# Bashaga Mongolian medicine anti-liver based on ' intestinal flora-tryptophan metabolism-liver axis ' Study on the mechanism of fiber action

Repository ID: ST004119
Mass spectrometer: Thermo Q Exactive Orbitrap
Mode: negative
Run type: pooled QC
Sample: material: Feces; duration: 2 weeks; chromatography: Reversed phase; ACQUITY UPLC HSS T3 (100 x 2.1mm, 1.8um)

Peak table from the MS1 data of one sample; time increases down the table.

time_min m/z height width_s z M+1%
6.67 249.892 3.3e4 17 - -
6.71 285.207 5.7e5 8 - -
6.71 309.207 4.7e5 13 - -
6.71 485.327 4.6e5 11 1 28
6.71 347.223 2.4e5 13 - -
6.71 521.295 2.3e5 15 - -
6.71 524.278 1.1e5 9 - -
6.71 544.266 8.4e4 11 - -
6.71 735.445 5.4e4 21 - -
6.71 451.306 4.9e4 41 - -
6.71 526.287 3.4e4 15 - -
6.74 434.267 3.7e5 11 - -
6.74 479.247 1.3e5 8 - -
6.74 513.289 1.1e5 17 - -
6.74 561.256 9.9e4 15 - -
6.74 222.913 9.0e4 15 - -
6.74 196.926 8.8e4 32 - -
6.74 385.223 8.3e4 17 - -
6.74 189.864 4.3e4 30 - -
6.77 508.200 6.3e5 8 - -
6.77 554.124 5.8e5 8 - -
6.77 552.127 5.5e5 8 - -
6.77 449.244 5.2e5 8 - -
6.77 518.147 4.4e5 8 - -
6.77 836.487 3.9e5 6 - -
6.77 643.323 3.8e5 11 1 41
6.77 449.327 3.8e5 13 1 34
6.77 164.835 3.7e5 11 - -
6.77 462.080 3.7e5 6 - -
6.77 500.279 3.7e5 8 1 35
6.77 481.182 3.3e5 6 - -
6.77 559.198 3.1e5 8 - -
6.77 539.217 3.0e5 8 - -
6.77 532.214 2.6e5 6 - -
6.77 265.217 2.5e5 11 - -
6.77 637.141 2.5e5 11 - -
6.77 153.899 2.5e5 164 - -
6.77 489.215 2.3e5 6 - -
6.77 527.261 2.1e5 11 - -
6.77 159.878 1.9e5 13 - -
6.77 536.207 1.8e5 8 - -
6.77 409.344 1.7e5 8 - -
6.77 193.815 1.4e5 69 - -
6.77 126.880 1.2e5 11 - -
6.77 188.861 1.0e5 15 - -
6.77 627.330 6.8e4 8 - -
6.77 179.841 5.5e4 24 - -
6.77 158.846 5.1e4 17 - -
6.77 190.858 4.7e4 17 - -
6.77 119.946 4.4e4 39 - -
6.81 523.310 6.1e5 11 1 31
6.81 375.179 3.1e5 8 - -
6.81 459.076 3.0e5 8 - -
6.81 407.116 2.5e5 8 - -
6.81 612.330 1.9e5 13 - -
6.81 390.114 1.7e5 8 - -
6.81 401.270 1.5e5 13 - -
6.81 616.304 1.3e5 8 - -
6.81 602.309 1.3e5 8 - -
6.81 551.305 1.2e5 15 - -
6.81 605.202 5.1e4 15 - -
6.81 209.066 4.4e4 15 - -
6.84 457.257 5.4e5 9 - -
6.84 435.275 5.3e5 11 1 34
6.84 489.195 5.2e5 9 - -
6.84 313.238 4.9e5 9 1 19
6.84 425.246 3.8e5 6 - -
6.84 277.181 2.7e5 13 - -
6.84 201.801 2.6e5 190 - -
6.84 312.226 1.2e5 11 - -
6.84 453.322 1.1e5 17 - -
6.84 229.180 1.0e5 19 - -
6.84 544.250 7.8e4 8 - -
6.84 357.228 7.0e4 6 - -
6.88 699.381 6.1e5 7 - -
6.88 293.212 4.2e5 13 1 28
6.88 554.302 3.2e5 9 - -
6.88 504.309 3.1e5 9 1 43
6.88 632.318 3.0e5 7 - -
6.88 710.261 1.3e5 7 - -
6.88 494.252 1.1e5 7 - -
6.88 440.019 1.0e5 7 - -
6.88 423.312 8.6e4 9 - -
6.88 383.242 5.6e4 21 - -
6.92 115.919 5.6e5 41 - -
6.92 464.278 1.1e5 11 - -
6.92 144.942 1.0e5 28 - -
6.92 474.263 8.8e4 11 - -
6.92 363.254 7.3e4 13 - -
6.92 258.916 7.2e4 17 - -
6.92 567.390 4.6e4 17 - -
6.92 249.892 4.4e4 17 - -
6.95 422.268 5.5e5 9 1 22
6.95 479.374 8.3e4 24 - -
6.95 197.910 7.3e4 28 - -
6.95 596.212 6.6e4 13 - -
6.95 349.867 5.9e4 28 - -
6.95 180.830 4.4e4 9 - -
6.95 462.268 4.3e4 13 - -
6.95 211.921 4.1e4 15 - -
6.95 158.978 3.6e4 20 - -
6.95 407.280 3.3e4 15 - -
6.99 209.948 2.6e5 22 - -
6.99 450.263 1.6e5 11 - -
6.99 487.307 1.6e5 11 - -
6.99 543.258 1.4e5 15 - -
6.99 527.304 1.0e5 22 - -
6.99 341.233 8.7e4 13 - -
6.99 373.206 7.2e4 9 - -
6.99 208.936 6.8e4 15 - -
6.99 145.930 5.0e4 28 - -
6.99 326.830 4.8e4 17 - -
6.99 278.853 4.8e4 15 - -
6.99 170.870 4.4e4 15 - -
6.99 355.849 3.6e4 13 - -
6.99 225.149 3.4e4 17 - -
6.99 337.877 3.3e4 13 - -
7.03 415.281 5.9e5 9 - -
7.03 457.333 5.3e5 11 1 47
7.03 392.263 4.6e5 9 1 29
7.03 601.247 4.4e5 9 1 30
7.03 180.918 4.0e5 197 - -
7.03 501.322 2.7e5 15 - -
7.03 616.158 2.7e5 9 - -
7.03 618.154 2.7e5 7 - -
7.03 655.346 2.0e5 20 1 42
7.03 635.226 1.8e5 7 - -
7.03 363.221 1.2e5 9 - -
7.03 609.213 1.1e5 19 - -
7.03 207.931 6.7e4 26 - -
7.03 241.793 4.6e4 13 - -
7.03 252.916 4.0e4 17 - -
7.03 669.370 3.9e4 13 - -
7.03 325.166 3.8e4 22 - -
7.03 282.841 3.6e4 13 - -
7.06 521.294 2.7e5 9 1 28
7.06 489.322 2.6e5 11 1 39
7.06 484.273 2.4e5 9 - -
7.06 112.984 2.0e5 171 - -
7.06 237.149 1.7e5 11 - -
7.06 219.845 1.6e5 22 - -
7.06 441.301 1.2e5 9 - -
7.06 171.019 1.2e5 302 - -
7.06 525.289 1.0e5 13 - -
7.06 314.817 1.0e5 19 - -
7.06 293.249 9.9e4 19 - -
7.06 577.276 8.7e4 15 - -
7.06 647.362 8.7e4 9 - -
7.06 583.327 7.9e4 9 - -
7.06 234.855 7.1e4 15 - -
7.06 526.292 6.7e4 9 - -
7.06 552.331 5.4e4 9 - -
7.06 337.238 5.3e4 11 - -
7.06 201.905 5.0e4 20 - -
7.06 389.236 5.0e4 11 - -
7.06 187.928 4.5e4 17 - -
7.06 370.839 4.3e4 15 - -
7.06 184.914 4.1e4 15 - -
7.06 276.868 3.9e4 9 - -
7.06 248.922 3.5e4 17 - -
7.10 482.252 6.3e5 11 1 25
7.10 537.325 1.8e5 13 1 38
7.10 481.263 1.6e5 11 - -
7.10 423.297 1.5e5 9 - -
7.10 127.869 1.0e5 22 - -
7.10 259.877 7.2e4 13 - -
7.10 242.887 6.8e4 17 - -
7.10 539.303 5.9e4 30 - -
7.10 246.895 5.5e4 15 - -
7.10 568.366 4.4e4 9 - -
7.10 177.844 3.9e4 17 - -
7.10 245.043 3.9e4 19 - -
7.14 207.918 4.5e5 26 - -
7.14 163.928 2.7e5 246 - -
7.14 307.856 2.5e5 24 - -
7.14 324.846 2.4e5 26 - -
7.14 255.822 2.0e5 119 - -
7.14 205.839 1.9e5 19 - -
7.14 215.868 1.6e5 17 - -
7.14 503.338 1.3e5 13 - -
7.14 511.328 1.2e5 9 - -
7.14 217.865 1.2e5 17 - -
7.14 297.827 1.0e5 91 - -
7.14 362.875 1.0e5 114 - -
7.14 353.849 9.0e4 54 - -
7.14 225.897 8.1e4 15 - -
7.14 209.833 7.8e4 15 - -
7.14 262.858 6.8e4 65 - -
7.14 259.816 6.8e4 24 - -
7.14 163.846 6.6e4 15 - -
7.14 480.341 5.7e4 9 - -
7.14 209.918 5.6e4 7 - -
7.14 159.859 5.2e4 11 - -
7.14 447.252 5.1e4 19 - -
7.14 246.864 4.9e4 15 - -
7.14 603.261 4.5e4 13 - -
7.14 451.306 4.4e4 17 - -
7.14 299.824 4.1e4 15 - -
7.14 211.946 3.9e4 15 - -
7.14 214.891 3.8e4 15 - -
